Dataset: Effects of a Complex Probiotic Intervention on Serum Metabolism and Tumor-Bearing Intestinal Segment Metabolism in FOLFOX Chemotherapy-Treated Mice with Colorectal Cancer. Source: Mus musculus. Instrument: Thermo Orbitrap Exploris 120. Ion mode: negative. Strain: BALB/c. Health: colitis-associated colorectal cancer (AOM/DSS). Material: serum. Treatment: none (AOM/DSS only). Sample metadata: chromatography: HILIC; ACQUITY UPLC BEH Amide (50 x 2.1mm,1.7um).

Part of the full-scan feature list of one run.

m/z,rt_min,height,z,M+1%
87.008,1.06,1.4e7,-,-
89.024,1.09,3.7e6,-,-
243.061,1.13,1.8e7,1,10
213.016,1.13,1.6e7,1,7
185.021,1.13,8.1e6,1,5
306.057,1.13,7.5e6,1,10
228.027,1.13,4.0e6,1,7
124.991,1.13,2.3e6,1,2
279.038,1.14,6.4e7,1,10
92.928,1.14,4.1e6,-,-
94.925,1.14,2.9e6,-,-
284.088,1.15,3.6e6,1,11
320.064,1.15,2.8e6,1,10
108.901,1.15,2.5e6,-,-
281.054,1.22,2.0e7,1,11
124.991,1.46,4.4e6,1,3
841.596,1.48,2.7e6,-,-
157.036,1.50,9.4e7,1,5
193.013,1.50,6.9e6,1,5
114.030,1.50,3.9e6,1,3
97.004,1.50,2.8e6,-,-
847.643,1.56,1.1e7,1,51
845.628,1.57,3.8e6,1,56
206.081,1.66,5.6e6,-,-
166.017,1.66,3.7e6,-,-
172.097,1.66,3.0e6,-,-
117.019,1.67,2.5e6,-,-
258.991,1.67,2.4e6,-,-
81.948,1.67,2.0e6,-,-
152.002,1.67,1.8e6,-,-
245.012,1.68,1.3e8,1,9
192.066,1.68,1.7e7,1,12
300.038,1.68,1.2e7,-,-
181.050,1.68,1.1e7,1,10
103.040,1.68,8.3e6,1,4
89.024,1.68,5.7e6,1,4
266.993,1.68,3.7e6,-,-
188.034,1.68,3.1e6,-,-
793.593,1.68,2.7e6,1,35
282.967,1.68,2.6e6,-,-
134.894,1.68,2.5e6,-,-
819.613,1.68,2.4e6,1,49
108.901,1.68,2.0e6,-,-
791.579,1.68,2.0e6,-,-
199.037,1.69,5.0e7,1,7
765.564,1.69,2.1e7,1,45
763.550,1.69,7.0e6,-,-
139.984,1.69,4.5e6,-,-
180.999,1.69,3.5e6,1,5
947.575,1.69,3.4e6,-,-
811.466,1.69,3.3e6,1,42
129.019,1.69,2.9e6,-,-
792.584,1.69,2.1e6,-,-
737.535,1.70,1.1e8,1,44
263.058,1.70,1.6e7,1,10
81.948,1.70,5.0e6,-,-
795.493,1.70,4.1e6,1,46
242.996,1.70,3.6e6,1,12
687.539,1.70,3.3e6,1,50
751.549,1.70,2.3e6,1,48
82.060,1.70,1.9e6,-,-
764.552,1.71,1.3e7,-,-
735.518,1.71,1.2e7,1,46
223.081,1.71,1.2e7,1,8
163.060,1.71,1.9e6,-,-
723.518,1.72,6.3e6,1,41
789.609,1.72,5.3e6,1,48
84.620,1.72,2.7e6,-,-
761.578,1.75,7.1e7,1,44
183.082,1.75,4.2e7,1,9
178.050,1.75,1.6e7,1,10
279.232,1.75,4.3e6,-,-
885.646,1.75,2.5e6,1,51
261.043,1.76,5.0e7,1,10
759.562,1.76,8.8e6,1,46
281.247,1.76,4.3e6,-,-
602.300,1.77,1.1e7,1,34
747.563,1.77,6.8e6,1,42
117.055,1.77,2.9e6,-,-
172.097,1.77,2.5e6,-,-
578.300,1.78,2.0e7,1,30
626.344,1.78,1.3e7,1,34
629.319,1.78,2.2e6,1,34
602.344,1.79,2.7e7,1,34
101.024,1.79,7.5e6,1,5
245.092,1.79,5.6e6,1,14
605.320,1.79,3.8e6,1,31
558.332,1.80,2.4e7,1,29
556.317,1.80,1.4e7,-,-
273.006,1.80,1.1e7,1,11
585.351,1.80,5.5e6,-,-
365.232,1.80,3.6e6,1,21
437.266,1.80,2.1e6,1,21
94.980,1.80,2.0e6,-,-
582.376,1.81,4.4e7,1,30
583.334,1.81,3.6e6,1,9
580.359,1.82,2.7e7,1,30
190.053,1.82,3.3e6,-,-
158.082,1.82,3.0e6,-,-
1077.651,1.82,2.3e6,1,56
554.301,1.83,3.1e7,1,28
283.263,1.83,3.6e6,1,21
141.016,1.83,3.3e6,-,-
568.360,1.83,2.9e6,1,31
578.344,1.84,7.6e7,1,31
557.320,1.84,1.0e7,-,-
581.319,1.84,8.1e6,1,23
255.232,1.84,7.5e6,-,-
580.322,1.84,3.8e6,-,-
1049.626,1.84,3.1e6,1,57
464.313,1.84,3.0e6,1,25
504.308,1.84,2.6e6,1,28
217.002,1.84,2.5e6,1,9
530.300,1.86,3.6e7,1,27
524.276,1.86,1.1e7,1,29
1073.682,1.86,3.4e6,1,58
462.297,1.86,3.2e6,1,29
1025.629,1.86,2.6e6,1,56
636.347,1.86,1.9e6,1,30
554.344,1.87,1.1e8,1,29
500.276,1.87,1.4e7,1,27
1049.682,1.87,2.5e6,1,53
610.406,1.87,2.2e6,1,38
602.299,1.88,1.6e7,1,34
480.308,1.88,7.1e6,-,-
629.320,1.88,4.8e6,1,32
608.391,1.88,3.8e6,1,35
1121.679,1.88,3.0e6,1,52
628.322,1.88,2.3e6,-,-
626.344,1.89,6.9e7,1,36
578.300,1.89,2.0e7,1,30
596.391,1.89,6.0e6,1,32
605.319,1.89,5.5e6,1,30
436.281,1.89,4.4e6,1,21
478.292,1.89,2.6e6,1,26
528.307,1.89,2.6e6,1,28
604.321,1.89,2.3e6,-,-
1077.708,1.89,2.1e6,-,-
201.112,1.89,1.9e6,-,-
602.344,1.90,1.1e8,1,34
558.332,1.90,2.0e7,1,29
1125.709,1.90,5.9e6,1,54
585.351,1.90,5.7e6,1,29
508.338,1.90,3.9e6,1,30
584.353,1.90,3.2e6,-,-
1149.707,1.90,3.2e6,-,-
606.374,1.90,3.1e6,1,30
871.568,1.90,3.0e6,-,-
476.276,1.90,2.8e6,-,-
1101.651,1.90,1.8e6,1,72
582.375,1.91,1.6e8,1,31
909.545,1.91,4.6e7,1,53
899.560,1.91,1.9e7,1,48
1105.734,1.91,4.6e6,1,58
907.528,1.91,2.8e6,1,60
885.546,1.92,1.9e9,1,52
98.395,1.92,7.5e7,-,-
883.529,1.92,7.2e7,1,57
98.392,1.92,1.5e7,-,-
98.617,1.92,9.1e6,-,-
98.171,1.92,2.4e6,-,-
221.390,1.92,2.4e6,-,-
871.529,1.93,2.7e7,1,54
857.514,1.94,1.8e8,1,51
580.359,1.94,9.1e7,1,29
881.513,1.94,1.4e7,1,61
514.282,1.94,8.3e6,1,32
1101.705,1.94,7.6e6,1,49
95.391,1.94,3.4e6,-,-
506.323,1.94,2.5e6,1,26
568.359,1.96,1.1e7,1,32
1097.674,1.96,7.7e6,1,60
578.344,1.97,2.6e8,1,31
524.276,1.97,3.8e7,1,31
1073.674,1.97,2.6e7,1,59
504.307,1.97,6.3e6,1,26
581.320,1.97,5.7e6,1,17
875.560,1.97,2.8e6,-,-
554.344,1.98,5.0e8,1,29
861.545,1.98,1.6e8,1,49
500.276,1.98,4.5e7,1,27
1049.675,1.98,3.3e7,1,56
95.728,1.98,6.2e6,-,-
1019.605,1.98,3.8e6,1,69
95.839,1.98,3.0e6,-,-
95.504,1.98,2.0e6,-,-
480.308,1.99,3.0e7,1,27
530.300,1.99,2.5e7,1,25
557.319,1.99,1.1e7,-,-
847.530,1.99,7.3e6,1,38
995.605,1.99,5.2e6,1,48
1025.629,1.99,4.0e6,1,58
833.514,2.00,6.2e7,1,48
552.328,2.00,1.0e7,1,29
540.328,2.00,5.1e6,1,31
566.380,2.00,2.9e6,1,27
975.636,2.00,2.7e6,1,48
92.613,2.00,2.4e6,-,-
636.346,2.00,2.3e6,1,28
973.620,2.00,2.1e6,1,49
478.292,2.01,1.7e7,1,27
476.276,2.02,4.7e7,1,25
584.355,2.02,2.0e7,1,30
540.365,2.02,3.7e6,1,32
971.606,2.02,2.7e6,1,47
526.313,2.02,1.9e6,1,27
452.276,2.03,3.1e7,1,24
608.354,2.03,3.6e6,1,33
570.375,2.04,3.7e6,1,33
612.386,2.05,1.9e6,1,28
89.024,2.06,8.9e8,1,0
187.041,2.06,1.4e8,1,6
186.045,2.06,3.5e7,1,3
90.027,2.06,2.9e7,1,2
221.011,2.06,5.9e6,1,6
201.037,2.06,4.7e6,1,9
293.032,2.06,3.8e6,1,13
87.008,2.06,2.7e6,-,-
307.033,2.06,2.4e6,1,12
217.011,2.06,2.4e6,1,7
144.066,2.09,1.9e6,-,-
283.081,2.13,3.4e6,1,12
103.040,2.18,8.2e7,1,0
201.057,2.18,1.7e7,1,8
200.060,2.18,4.0e6,1,8
104.043,2.18,3.7e6,1,15
215.072,2.18,3.7e6,1,9
146.965,2.18,2.6e6,-,-
89.024,2.20,4.1e7,1,6
243.061,2.26,9.6e6,1,10
306.057,2.26,2.1e6,1,9
619.287,2.45,1.2e7,1,31
141.016,2.52,2.4e6,-,-
643.287,2.52,2.2e6,1,35
619.287,2.53,6.6e7,1,32
183.015,2.53,7.8e6,1,5
98.024,2.53,2.5e6,1,4
599.318,2.54,2.5e6,1,31
595.287,2.56,6.8e6,1,29
146.965,2.57,3.5e6,-,-
164.071,2.59,7.2e6,1,10
343.071,2.59,2.3e6,1,21
130.087,2.62,1.7e7,1,7
133.106,2.62,6.9e6,1,6
367.104,2.62,6.1e6,1,13
203.082,2.62,4.6e6,1,12
222.134,2.62,3.9e6,1,10
344.134,2.62,2.9e6,1,17
152.995,2.62,2.6e6,1,3
189.066,2.63,1.9e6,1,11
218.102,2.64,8.9e6,1,10
141.016,2.64,2.1e6,-,-
215.032,2.65,2.1e6,1,7
146.965,2.70,3.1e6,-,-
89.024,2.77,1.1e7,-,-
182.031,2.79,2.0e7,1,5
139.026,2.79,2.4e6,1,5
215.032,2.80,4.5e7,1,7
242.051,2.80,3.7e7,1,7
113.024,2.80,1.3e7,-,-
71.014,2.80,7.4e6,-,-
547.167,2.80,4.5e6,1,21
144.030,2.80,4.0e6,1,6
269.087,2.80,3.2e6,1,11
126.019,2.80,3.1e6,1,6
359.118,2.80,2.2e6,1,14
217.002,2.81,4.1e6,1,7
141.016,2.81,2.6e6,-,-
328.106,2.82,8.2e6,1,12
148.043,2.82,3.2e6,-,-
124.007,2.84,4.3e7,-,-
126.002,2.84,2.0e6,-,-
249.021,2.87,1.6e7,1,4
499.049,2.87,5.4e6,1,12
874.091,2.87,3.3e6,1,37
624.063,2.87,3.2e6,1,15
749.077,2.87,3.0e6,-,-
124.007,2.89,2.2e8,1,0
125.010,2.89,4.7e6,-,-
304.069,2.90,2.0e7,1,9
271.003,2.90,3.3e6,1,3
179.055,2.91,5.8e7,1,7
367.104,2.91,4.3e7,1,13
89.024,2.91,2.7e7,1,3
113.024,2.91,1.6e7,1,5
101.024,2.91,1.5e7,1,4
161.045,2.91,1.3e7,1,6
366.107,2.91,1.1e7,-,-
119.034,2.91,1.0e7,1,4
71.013,2.91,1.0e7,1,4
143.034,2.91,8.2e6,1,6
239.076,2.91,7.6e6,-,-
146.045,2.91,4.7e6,1,6
547.167,2.91,4.5e6,1,20
182.031,2.91,4.4e6,-,-
131.034,2.91,3.4e6,1,7
149.045,2.91,2.7e6,-,-
347.083,2.91,2.4e6,-,-
79.957,2.91,2.1e6,-,-
85.029,2.91,2.0e6,-,-
141.016,2.94,2.4e6,-,-
128.035,2.95,3.0e7,1,5
308.097,2.95,1.5e7,1,12
116.071,2.96,1.0e7,1,5
146.965,2.96,2.5e6,-,-
199.037,2.97,2.0e6,-,-
296.134,3.01,2.4e6,1,11
269.087,3.01,2.0e6,-,-
214.048,3.03,4.1e6,1,9
254.967,3.03,4.1e6,1,7
141.016,3.03,2.9e6,1,4
646.873,3.03,1.8e6,1,16
156.990,3.04,1.0e8,1,4
352.943,3.04,1.0e7,1,10
450.920,3.04,9.4e6,1,12
114.056,3.04,6.3e6,1,5
212.032,3.04,6.3e6,1,8
548.897,3.04,4.4e6,1,15
408.910,3.04,2.0e6,1,9
506.887,3.04,1.9e6,1,11
89.024,3.28,2.9e6,-,-
680.954,3.28,2.4e6,-,-
780.499,3.31,4.0e6,1,12
686.516,3.31,2.1e6,-,-
141.016,3.32,6.3e8,1,5
387.025,3.32,4.3e8,1,12
469.027,3.32,3.7e8,1,13
551.030,3.32,3.1e8,1,15
305.022,3.32,2.6e8,1,9
633.033,3.32,2.2e8,1,18
715.035,3.32,1.6e8,1,20
223.019,3.32,1.1e8,1,7
797.038,3.32,7.1e7,1,22
879.040,3.32,4.5e7,1,23
961.043,3.32,2.8e7,1,29
1067.006,3.32,1.9e7,1,29
1043.046,3.32,1.6e7,1,34
809.018,3.32,1.4e7,1,19
891.021,3.32,1.3e7,1,25
932.022,3.32,1.3e7,1,27
768.017,3.32,1.3e7,1,17
973.024,3.32,1.2e7,1,31
920.042,3.32,1.2e7,1,24
1002.045,3.32,1.0e7,1,20
1125.050,3.32,1.0e7,1,31
838.039,3.32,9.8e6,2,53
70.337,3.32,9.7e6,-,-
727.016,3.32,9.5e6,2,45
1055.027,3.32,9.3e6,2,69
862.000,3.32,9.1e6,1,26
1084.048,3.32,8.7e6,1,27
1096.028,3.32,8.6e6,1,41
1137.030,3.32,7.6e6,2,73
850.521,3.32,7.3e6,1,16
932.524,3.32,6.9e6,1,15
79.449,3.32,6.6e6,-,-
973.525,3.32,6.6e6,1,18
809.520,3.32,6.5e6,1,12
891.523,3.32,6.4e6,1,12
879.542,3.32,6.2e6,2,171
961.545,3.32,6.1e6,2,135
920.544,3.32,6.0e6,1,12
686.014,3.32,5.9e6,1,14
768.519,3.32,5.6e6,1,10
1178.031,3.32,5.4e6,1,43
1002.547,3.32,5.0e6,-,-
862.502,3.32,4.0e6,2,60
1108.509,3.32,3.9e6,1,17
797.540,3.32,3.9e6,-,-
1125.552,3.32,3.9e6,2,81
1084.549,3.32,3.8e6,1,23
756.036,3.32,3.8e6,-,-
1178.533,3.32,3.5e6,-,-
1149.511,3.32,3.4e6,2,91
1190.012,3.32,2.8e6,2,97
88.560,3.32,2.7e6,-,-
645.013,3.32,2.5e6,-,-
1038.488,3.32,2.4e6,1,24
1120.490,3.32,2.1e6,-,-
738.996,3.33,3.7e7,1,18
820.999,3.33,3.3e7,1,22
903.001,3.33,2.9e7,1,23
985.004,3.33,2.4e7,1,26
850.020,3.33,1.5e7,1,19
1149.009,3.33,1.3e7,1,23
1014.025,3.33,1.2e7,2,66
944.003,3.33,8.1e6,2,69
1026.005,3.33,7.7e6,2,66
1108.008,3.33,6.5e6,1,24
1043.549,3.33,5.5e6,2,101
903.503,3.33,5.0e6,2,135
1166.051,3.33,4.7e6,1,34
985.506,3.33,4.7e6,2,135
1096.530,3.33,4.7e6,2,74
1067.508,3.33,4.1e6,2,135
1119.988,3.33,4.1e6,1,28
1078.986,3.33,3.2e6,1,34
1166.553,3.33,2.2e6,2,75
493.992,3.33,2.0e6,1,24
1079.489,3.33,1.9e6,-,-
